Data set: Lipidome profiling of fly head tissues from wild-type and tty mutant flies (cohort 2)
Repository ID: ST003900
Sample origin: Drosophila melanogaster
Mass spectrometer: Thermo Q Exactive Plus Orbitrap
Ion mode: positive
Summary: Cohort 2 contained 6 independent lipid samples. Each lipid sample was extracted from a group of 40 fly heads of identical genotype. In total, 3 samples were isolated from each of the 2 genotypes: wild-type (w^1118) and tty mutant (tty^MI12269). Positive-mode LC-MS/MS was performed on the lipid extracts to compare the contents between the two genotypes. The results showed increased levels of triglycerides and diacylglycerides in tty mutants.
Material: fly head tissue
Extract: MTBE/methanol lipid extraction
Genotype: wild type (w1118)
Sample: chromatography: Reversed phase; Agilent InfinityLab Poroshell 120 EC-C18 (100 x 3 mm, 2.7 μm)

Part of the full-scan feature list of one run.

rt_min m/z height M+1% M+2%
13.09 769.002 1.3e5 115 -
13.10 869.371 1.7e5 82 -
13.10 457.461 1.3e5 - -
13.10 764.542 1.2e5 - -
13.11 752.462 3.4e5 - -
13.11 598.503 3.4e5 - -
13.11 814.558 2.9e5 48 -
13.11 760.564 2.6e5 - -
13.11 758.013 1.5e5 - -
13.11 891.354 1.2e5 - -
13.11 479.443 1.2e5 - -
13.11 519.401 5.7e5 34 -
13.12 679.539 3.5e5 - -
13.12 742.581 2.1e5 - -
13.12 435.344 1.7e5 - -
13.12 710.554 1.4e5 - -
13.12 509.419 1.3e5 - -
13.14 690.561 1.5e5 - -
13.15 379.335 9.3e5 37 -
13.15 685.515 7.9e5 - -
13.15 514.446 6.9e5 33 -
13.15 767.537 6.4e5 22 -
13.15 791.542 3.6e5 105 -
13.15 761.631 3.2e5 - -
13.15 781.053 2.4e5 - -
13.15 759.472 2.3e5 - -
13.16 886.553 3.1e5 76 -
13.16 479.409 2.2e5 - -
13.16 952.178 1.2e5 - -
13.17 781.541 1.2e5 - -
13.17 760.627 8.6e5 - -
13.17 820.523 6.7e5 57 -
13.17 397.346 2.1e5 - -
13.17 753.464 2.0e5 - -
13.17 741.656 1.2e5 - -
13.18 791.561 6.3e5 - -
13.18 516.425 5.3e5 - -
13.18 520.508 3.9e5 - -
13.18 705.490 3.1e5 - -
13.18 699.484 2.7e5 - -
13.18 794.060 2.6e5 - -
13.18 815.626 1.9e5 - -
13.18 994.823 1.6e5 - -
13.18 743.585 1.2e5 - -
13.19 805.051 3.9e5 - -
13.19 780.043 2.6e5 - -
13.19 771.019 1.5e5 - -
13.20 651.342 3.1e5 - -
13.20 812.540 3.0e5 - -
13.20 724.488 3.0e5 53 -
13.20 686.472 2.6e5 - -
13.20 737.640 2.5e5 - -
13.20 767.035 2.5e5 - -
13.20 589.404 2.4e5 - -
13.20 801.609 2.3e5 56 -
13.20 315.122 2.1e5 - -
13.20 543.473 2.0e5 - -
13.20 756.045 2.0e5 - -
13.20 521.381 1.9e5 - -
13.20 629.474 1.5e5 - -
13.20 557.417 1.5e5 - -
13.21 530.477 9.2e5 44 -
13.21 769.536 4.7e5 - -
13.21 770.508 4.1e5 61 -
13.21 720.587 3.7e5 21 -
13.21 573.487 3.0e5 38 -
13.21 793.554 2.9e5 53 -
13.21 430.388 2.9e5 38 -
13.21 521.511 2.3e5 - -
13.21 792.565 1.9e5 - -
13.21 624.519 1.9e5 44 -
13.21 517.429 1.8e5 - -
13.21 837.541 1.7e5 - -
13.21 598.452 1.6e5 - -
13.21 1015.813 1.5e5 - -
13.21 840.622 1.5e5 - -
13.21 867.615 1.4e5 - -
13.21 686.517 1.2e5 - -
13.21 745.511 1.2e5 - -
13.22 796.583 5.7e5 - -
13.22 572.524 5.0e5 35 -
13.22 682.560 4.1e5 56 -
13.22 674.530 3.8e5 - -
13.22 552.461 3.1e5 - -
13.22 818.564 1.6e5 - -
13.22 748.631 1.6e5 - -
13.23 520.491 1.8e5 - -
13.23 510.487 3.5e5 43 -
13.23 769.052 3.4e5 - -
13.23 487.377 2.4e5 - -
13.23 813.543 1.7e5 - -
13.23 781.510 1.4e5 - -
13.23 532.469 1.4e5 - -
13.24 778.477 4.7e5 - -
13.24 772.574 4.5e5 21 -
13.24 836.537 3.1e5 - -
13.24 797.586 3.0e5 - -
13.24 786.580 2.8e5 - -
13.24 828.629 2.5e5 - -
13.24 573.470 2.2e5 - -
13.24 544.456 1.7e5 37 -
13.24 600.506 1.6e5 - -
13.24 704.510 1.4e5 - -
13.24 492.477 1.4e5 - -
13.24 695.509 1.3e5 - -
13.25 673.526 7.9e5 - -
13.25 556.529 2.8e5 - -
13.25 691.537 2.0e5 - -
13.25 744.045 1.6e5 - -
13.25 766.572 1.4e5 - -
13.26 770.539 2.0e5 - -
13.26 759.493 1.2e5 - -
13.27 759.019 2.7e5 - -
13.28 730.582 4.0e5 - -
13.28 549.472 3.4e5 - -
13.28 500.351 2.0e5 - -
13.28 762.648 1.4e5 - -
13.29 768.549 5.2e5 - -
13.29 784.484 5.2e5 46 -
13.29 842.644 2.6e5 - -
13.29 552.534 1.3e5 - -
13.30 827.625 5.0e5 - -
13.30 540.461 3.3e5 49 -
13.30 734.470 2.5e5 - -
13.30 531.471 1.9e5 - -
13.30 554.425 1.5e5 - -
13.30 669.333 1.5e5 - -
13.30 646.257 1.1e6 30 -
13.30 549.391 6.1e5 42 -
13.30 703.537 4.9e5 34 -
13.30 792.548 4.9e5 - -
13.30 724.527 2.8e5 33 -
13.30 779.480 2.6e5 - -
13.30 644.304 1.3e5 - -
13.30 553.465 1.2e5 - -
13.30 543.444 1.2e5 - -
13.31 693.514 8.1e5 - -
13.31 1017.829 5.1e5 69 29
13.31 841.641 4.4e5 - -
13.31 599.503 4.3e5 - -
13.31 556.493 3.9e5 40 -
13.31 777.609 2.7e5 - -
13.31 731.586 2.5e5 - -
13.31 773.351 2.1e5 - -
13.31 598.539 2.0e5 - -
13.31 534.487 1.9e5 - -
13.31 1161.732 1.8e5 - -
13.31 1043.844 1.7e5 80 -
13.32 763.310 8.7e5 - -
13.33 778.307 1.7e5 - -
13.33 612.555 1.4e5 - -
13.34 768.043 3.5e5 - -
13.34 728.462 2.1e5 - -
13.34 772.028 2.0e5 - -
13.34 752.563 1.9e5 - -
13.34 704.593 1.7e5 - -
13.34 778.614 1.4e5 - -
13.35 768.266 1.1e6 36 -
13.35 729.525 1.1e6 - -
13.35 702.588 6.9e5 - -
13.35 311.257 5.5e5 28 -
13.35 724.571 4.4e5 55 -
13.35 512.438 4.1e5 - -
13.35 791.625 3.1e5 - -
13.35 643.309 2.9e5 - -
13.35 764.314 2.8e5 - -
13.35 495.431 2.7e5 - -
13.35 750.502 2.6e5 - -
13.35 599.486 2.6e5 - -
13.35 746.519 2.3e5 - -
13.35 694.518 2.1e5 - -
13.35 793.051 1.7e5 - -
13.36 685.526 4.3e5 55 -
13.36 542.441 4.1e5 - -
13.36 757.054 3.7e5 - -
13.36 707.569 2.8e5 - -
13.36 368.388 2.2e5 - -
13.36 860.692 1.9e5 - -
13.36 600.491 1.8e5 - -
13.36 537.164 9.7e5 - -
13.36 797.528 4.7e5 - -
13.36 549.487 3.3e5 48 -
13.37 494.428 1.1e6 - -
13.37 769.557 9.9e5 87 -
13.37 538.161 6.0e5 38 17
13.37 352.238 3.8e5 - -
13.37 771.525 2.4e5 - -
13.37 782.059 2.3e5 - -
13.37 1187.748 1.5e5 - -
13.38 511.435 1.0e6 - -
13.38 665.549 4.5e5 - -
13.38 751.506 2.2e5 - -
13.38 771.064 1.7e5 - -
13.38 575.473 1.5e5 - -
13.38 600.519 1.3e5 - -
13.38 578.477 1.3e5 - -
13.39 697.524 2.2e5 - -
13.39 742.572 2.2e5 - -
13.40 796.524 7.6e5 - -
13.40 862.553 6.4e5 51 16
13.40 781.052 6.2e5 - -
13.40 678.506 3.6e5 - -
13.40 521.417 2.9e5 - -
13.40 575.475 1.9e5 - -
13.40 747.021 1.9e5 - -
13.40 1178.758 1.7e5 - -
13.40 757.905 1.2e5 - -
13.41 530.468 1.1e6 - -
13.41 481.425 4.4e5 40 -
13.41 564.534 3.7e5 53 -
13.41 776.598 3.5e5 - -
13.41 816.573 3.2e5 57 -
13.41 757.329 2.4e5 - -
13.41 816.621 2.0e5 - -
13.41 398.761 1.8e5 - -
13.41 763.582 1.5e5 - -
13.42 714.587 3.6e5 - -
13.43 516.462 1.0e6 36 -
13.43 703.591 3.5e5 - -
13.43 845.673 2.9e5 - -
13.43 859.688 2.6e5 - -
13.43 643.309 1.6e5 - -
13.43 1160.334 1.2e5 - -
13.43 762.579 6.7e5 - -
13.43 748.574 6.4e5 - -
13.43 746.613 2.9e5 - -
13.43 761.489 2.5e5 - -
13.43 549.461 1.3e5 - -
13.44 720.533 4.7e5 - -
13.44 760.028 3.7e5 - -
13.44 756.621 2.4e5 - -
13.44 599.475 1.4e5 - -
13.45 773.036 2.5e5 - -
13.47 554.513 1.0e6 40 -
13.47 706.556 5.7e5 - -
13.47 536.503 5.1e5 49 -
13.47 783.068 4.8e5 - -
13.47 578.659 2.9e5 36 -
13.47 727.534 1.5e5 - -
13.47 575.406 1.5e5 - -
13.47 715.913 1.3e5 - -
13.47 747.616 1.3e5 - -
13.48 575.503 6.4e5 42 17
13.48 669.531 3.2e5 - -
13.48 575.490 2.9e5 - -
13.48 890.655 2.7e5 - -
13.48 715.591 2.4e5 - -
13.48 823.542 2.0e5 - -
13.48 888.569 1.7e5 80 -
13.49 756.325 7.1e5 - -
13.49 803.625 6.0e5 53 -
13.49 760.485 4.2e5 - -
13.49 755.480 2.3e5 - -
13.49 537.451 1.9e5 - -
13.49 805.321 1.7e5 - -
13.49 710.528 5.8e5 25 -
13.49 626.534 2.0e5 - -
13.49 565.457 1.6e5 - -
13.49 1187.748 1.3e5 - -
13.50 775.594 7.5e5 - -
13.50 817.641 5.6e5 - -
13.50 713.559 4.0e5 - -
13.50 560.436 3.4e5 26 -
13.50 727.590 2.2e5 - -
13.50 670.535 1.9e5 - -
13.50 749.576 1.4e5 - -
13.50 576.478 1.4e5 - -
13.50 771.065 1.3e5 - -
13.51 519.440 6.9e5 38 -
13.51 726.503 2.8e5 - -
13.51 871.688 1.2e5 - -
13.52 772.534 2.0e5 - -
13.52 891.658 1.8e5 - -
13.53 559.432 9.6e5 - -
13.53 754.476 4.2e5 - -
13.53 794.060 2.9e5 - -
13.53 767.583 2.8e5 - -
13.53 399.177 1.4e5 - -
13.54 708.576 3.4e5 48 -
13.54 818.644 3.1e5 - -
13.54 576.494 2.7e5 - -
13.54 796.076 1.6e5 - -
13.55 726.586 5.5e5 - -
13.55 731.568 3.4e5 - -
13.55 822.540 3.0e5 - -
13.55 796.591 1.6e5 - -
13.55 842.637 1.3e5 - -
13.55 554.425 1.2e5 - -
13.55 548.436 1.2e5 - -
13.55 558.485 1.4e5 45 -
13.55 655.317 1.2e5 - -
13.56 543.481 3.9e5 - -
13.56 768.587 2.0e5 - -
13.56 727.506 1.9e5 - -
13.56 782.495 1.5e5 - -
13.56 510.399 1.3e5 - -
13.56 807.068 1.3e5 - -
13.57 770.612 7.7e5 - -
13.57 766.578 5.3e5 - -
13.57 752.606 5.0e5 - -
13.57 722.508 4.0e5 39 -
13.57 575.487 3.8e5 - -
13.57 788.595 3.6e5 - -
13.57 718.572 3.1e5 45 -
13.57 602.507 2.7e5 - -
13.57 568.556 2.3e5 - -
13.57 602.522 2.0e5 - -
13.57 793.597 1.9e5 - -
13.57 711.565 1.8e5 - -
13.57 786.044 1.5e5 - -
13.57 1188.752 1.5e5 - -
13.57 792.594 1.5e5 - -
13.58 507.440 2.1e5 50 -
13.58 519.394 1.8e5 - -
13.58 677.559 1.3e5 - -
13.58 337.273 1.2e5 - -
13.59 518.492 8.0e5 39 -
13.59 786.500 2.9e5 60 -
13.59 706.527 2.7e5 - -
13.59 677.530 2.4e5 - -
13.59 863.305 1.8e5 - -
13.60 542.477 9.0e5 - -
13.60 846.278 7.8e5 36 -
13.61 567.553 9.2e5 - -
13.61 810.599 3.0e5 - -
13.61 1178.759 1.4e5 - -
13.61 602.497 1.4e5 - -
13.62 829.641 5.8e5 - -
13.62 771.615 4.6e5 - -
13.62 790.678 2.5e5 - -
13.62 548.525 2.1e5 52 -
13.62 799.603 2.5e5 - -
13.63 601.503 3.2e5 - -
13.64 726.542 6.0e5 41 -
13.64 780.493 3.9e5 52 -
13.64 601.518 3.8e5 - -
13.64 830.645 3.3e5 - -
13.64 776.662 2.4e5 67 -
13.64 441.393 1.4e5 - -
13.64 791.681 1.3e5 - -
13.65 794.565 6.1e5 - -
13.65 676.527 5.5e5 - -
13.65 679.374 3.7e5 - -
13.65 459.423 3.4e5 - -
13.65 844.660 2.9e5 - -
13.65 631.512 2.7e5 - -
13.65 868.260 1.7e5 - -
13.65 548.513 1.6e5 - -
13.65 733.522 1.5e5 - -
13.65 746.595 1.5e5 - -
13.65 642.478 1.3e5 - -
13.65 568.529 1.2e5 - -
13.66 774.043 2.4e5 - -
13.66 773.542 1.3e5 - -
13.67 752.519 5.3e5 44 -
13.67 798.539 3.5e5 58 -
13.67 702.561 3.4e5 - -
13.67 601.559 1.9e5 - -
13.67 671.548 1.4e5 - -
13.67 588.532 1.3e5 - -
13.67 549.516 1.2e5 - -
13.68 713.545 6.2e5 - -
13.68 843.657 5.2e5 - -
13.68 548.539 4.8e5 53 -
13.68 798.599 4.6e5 - -
13.68 556.529 3.7e5 - -
13.68 795.569 3.3e5 - -
13.68 463.375 2.3e5 - -
13.68 747.616 2.2e5 - -
13.68 601.490 1.9e5 - -
13.68 727.513 1.9e5 - -
13.68 864.569 1.9e5 50 -
13.68 710.591 1.3e5 - -
13.68 458.420 1.0e6 - -
13.68 693.525 6.1e5 26 -
13.68 514.454 5.0e5 - -
13.68 558.508 4.2e5 46 -
13.68 1047.875 4.0e5 85 -
13.68 625.623 1.9e5 - -
13.68 847.688 1.4e5 - -
13.68 568.566 1.3e5 - -
13.69 432.885 1.7e5 - -
13.70 562.518 2.6e5 - -
13.70 715.546 2.1e5 - -
13.70 1073.946 1.5e5 - -
13.71 630.508 5.1e5 - -
13.71 750.585 4.7e5 - -
13.71 639.639 1.2e5 - -
13.72 520.508 8.9e5 - -
13.72 612.180 8.4e5 35 -
13.72 701.558 7.1e5 - -
13.72 549.412 5.5e5 43 -
13.72 585.448 5.1e5 37 -
13.72 561.504 5.1e5 - -
13.72 745.591 4.4e5 - -
13.72 746.614 3.6e5 - -
13.72 600.555 3.3e5 - -
13.72 722.549 3.2e5 - -
13.72 577.503 2.4e5 - -
13.72 552.410 2.3e5 - -
